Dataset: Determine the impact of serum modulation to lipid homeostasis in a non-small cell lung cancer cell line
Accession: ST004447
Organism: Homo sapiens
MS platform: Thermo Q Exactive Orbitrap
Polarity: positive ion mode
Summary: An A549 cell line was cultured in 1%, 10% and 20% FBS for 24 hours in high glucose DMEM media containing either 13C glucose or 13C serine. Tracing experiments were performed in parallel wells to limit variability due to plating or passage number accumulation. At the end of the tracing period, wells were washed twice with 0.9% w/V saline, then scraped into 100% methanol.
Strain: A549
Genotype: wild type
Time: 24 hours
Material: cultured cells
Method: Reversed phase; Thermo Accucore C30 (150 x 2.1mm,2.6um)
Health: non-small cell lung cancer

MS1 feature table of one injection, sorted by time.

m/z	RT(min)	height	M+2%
1292.311	28.33	1.1e5	-
1079.192	28.33	6.7e4	-
332.221	28.33	6.7e4	-
467.427	28.33	6.6e4	-
429.372	28.35	6.2e4	-
322.294	28.37	6.8e4	-
516.426	28.37	6.7e4	-
636.477	28.38	7.7e4	-
330.208	28.40	6.6e4	-
718.385	28.41	7.6e4	-
257.153	28.41	7.4e4	-
614.178	28.41	6.3e4	-
1379.328	28.42	6.6e4	-
272.258	28.42	6.1e4	-
973.252	28.43	6.4e4	-
845.226	28.45	6.7e4	-
1315.315	28.45	6.1e4	-
525.470	28.47	6.9e4	-
701.603	28.47	6.3e4	-
390.222	28.47	6.3e4	-
528.373	28.47	6.1e4	-
999.288	28.47	6.0e4	-
281.153	28.48	7.4e4	-
578.437	28.49	7.8e4	-
418.230	28.49	6.7e4	-
984.274	28.50	6.4e4	-
744.260	28.50	6.0e4	-
236.222	28.51	1.1e5	-
330.209	28.51	7.7e4	-
951.912	28.51	6.9e4	-
1251.304	28.52	6.9e4	-
391.108	28.52	6.2e4	-
288.195	28.52	6.1e4	-
520.395	28.54	7.9e4	-
521.512	28.54	6.4e4	-
465.127	28.56	6.9e4	-
764.574	28.57	6.3e4	-
724.790	28.59	7.9e4	-
389.250	28.59	6.7e4	-
281.051	28.61	2.4e5	-
470.259	28.61	1.3e5	-
924.269	28.61	9.7e4	-
718.385	28.61	9.5e4	-
638.627	28.61	6.7e4	-
614.179	28.61	6.6e4	-
371.326	28.62	1.5e5	-
760.462	28.62	9.6e4	-
441.325	28.62	6.3e4	-
849.632	28.62	6.2e4	-
658.473	28.62	6.0e4	-
416.126	28.62	6.0e4	-
341.304	28.63	1.1e5	-
491.373	28.63	7.6e4	-
575.257	28.63	6.5e4	-
437.221	28.64	7.8e4	-
321.314	28.65	9.9e4	-
1194.818	28.65	6.8e4	-
303.195	28.66	9.2e4	-
716.436	28.66	7.1e4	-
237.116	28.66	6.2e4	-
332.221	28.67	6.1e4	-
1021.971	28.68	8.1e4	-
336.325	28.70	1.0e5	-
330.207	28.70	6.5e4	-
600.432	28.76	7.4e4	-
470.332	28.76	6.1e4	-
340.393	28.76	6.0e4	-
406.138	28.77	1.7e5	-
1005.990	28.77	7.8e4	-
382.206	28.77	6.1e4	-
369.351	28.79	7.2e4	-
926.268	28.79	6.6e4	-
521.512	28.79	6.0e4	-
1007.997	28.80	7.3e4	86
1281.350	28.80	6.7e4	-
995.958	28.80	6.5e4	-
1003.986	28.81	7.0e4	-
578.436	28.83	6.6e4	-
349.180	28.85	6.2e4	-
429.372	28.87	6.6e4	-
718.385	28.88	8.7e4	-
552.485	28.88	6.7e4	-
284.294	28.89	7.5e4	-
602.333	28.89	7.1e4	-
1315.314	28.89	6.8e4	-
464.130	28.90	8.0e4	-
401.075	28.90	7.7e4	-
999.288	28.90	7.1e4	-
430.088	28.90	6.1e4	-
618.326	28.91	6.3e4	-
495.458	28.91	6.3e4	-
701.602	28.92	6.5e4	-
964.926	28.93	1.2e5	-
788.479	28.93	6.4e4	-
397.237	28.94	1.2e5	-
225.060	28.94	9.5e4	-
237.116	28.94	6.6e4	-
588.176	28.95	9.8e4	-
253.158	28.95	7.0e4	-
1058.293	28.95	6.3e4	-
